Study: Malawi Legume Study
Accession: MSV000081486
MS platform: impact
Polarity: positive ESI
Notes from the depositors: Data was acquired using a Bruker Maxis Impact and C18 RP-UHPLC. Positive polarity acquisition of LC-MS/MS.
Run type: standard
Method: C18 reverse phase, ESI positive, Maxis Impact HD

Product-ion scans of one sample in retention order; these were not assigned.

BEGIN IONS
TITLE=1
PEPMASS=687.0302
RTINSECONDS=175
149.0112 457
185.0374 218
203.1016 232
287.9560 212
307.8360 238
337.7438 271
376.6804 225
377.0212 370
386.0229 245
608.9446 212
622.0246 999
623.0153 503
641.0065 476
681.0309 225
END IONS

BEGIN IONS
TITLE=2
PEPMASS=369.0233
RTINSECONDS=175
225.0151 641
246.9239 773
247.9337 999
254.9252 867
278.0039 528
281.9740 659
285.1935 622
297.9991 603
310.8206 584
320.6884 659
337.1717 584
346.9684 698
349.0111 886
360.0124 961
END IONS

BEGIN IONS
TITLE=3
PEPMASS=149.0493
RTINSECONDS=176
88.0152 348
97.0097 185
105.0334 652
108.9888 326
113.0591 272
126.9986 282
130.0852 999
136.0490 282
END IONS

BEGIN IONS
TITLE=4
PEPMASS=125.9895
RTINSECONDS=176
84.9616 999
102.9683 93
120.9801 44
END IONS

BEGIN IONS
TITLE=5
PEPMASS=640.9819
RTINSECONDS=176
129.1101 163
183.9532 137
261.1215 137
277.8881 179
285.9477 216
300.9706 147
336.9480 142
386.9216 179
393.9695 174
524.0709 174
602.0195 999
603.0266 258
637.9715 231
638.9518 200
END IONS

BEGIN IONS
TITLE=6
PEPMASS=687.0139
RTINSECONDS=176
131.0038 110
149.0171 250
167.0188 183
251.0963 120
295.1869 120
376.7411 146
377.0223 253
386.0404 190
477.9920 133
498.1649 113
562.0012 133
602.0181 313
622.0308 999
641.0011 346
END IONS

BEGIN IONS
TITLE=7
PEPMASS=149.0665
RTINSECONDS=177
80.9925 999
105.0339 841
146.0277 894
END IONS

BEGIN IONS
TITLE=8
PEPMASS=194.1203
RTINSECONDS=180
131.0055 89
131.9402 66
132.9897 51
135.0414 310
136.0486 116
150.0547 83
153.0251 69
156.0327 78
166.0241 101
170.9865 75
175.1483 60
179.0080 92
189.9953 57
194.1174 999
END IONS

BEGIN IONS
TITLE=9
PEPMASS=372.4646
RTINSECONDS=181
185.9497 457
217.0765 530
230.9909 421
247.9328 662
276.9935 554
297.9047 602
297.9876 518
311.9468 530
327.9613 470
339.0205 505
339.2231 421
350.0143 481
358.0134 650
360.0093 999
END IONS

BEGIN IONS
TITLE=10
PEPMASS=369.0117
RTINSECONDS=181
166.0878 779
187.1428 755
212.9227 828
227.0727 950
246.9171 779
247.9390 974
259.1238 853
271.9328 999
285.0612 877
297.7141 779
297.9900 828
334.9282 901
348.7045 901
359.2457 828
END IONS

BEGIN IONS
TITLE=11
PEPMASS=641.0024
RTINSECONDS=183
336.0377 168
352.0389 237
373.9582 237
398.9831 168
403.1615 168
442.9907 168
502.8118 193
545.0477 178
561.0513 168
562.0105 242
569.5466 178
602.0219 955
638.9813 228
641.0117 999
END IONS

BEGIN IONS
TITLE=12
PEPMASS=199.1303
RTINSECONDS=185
126.9554 57
135.1168 95
158.0052 162
158.9582 169
176.0104 243
176.9702 216
185.0830 74
194.9866 57
196.1146 81
197.0356 98
197.1075 78
199.1293 999
END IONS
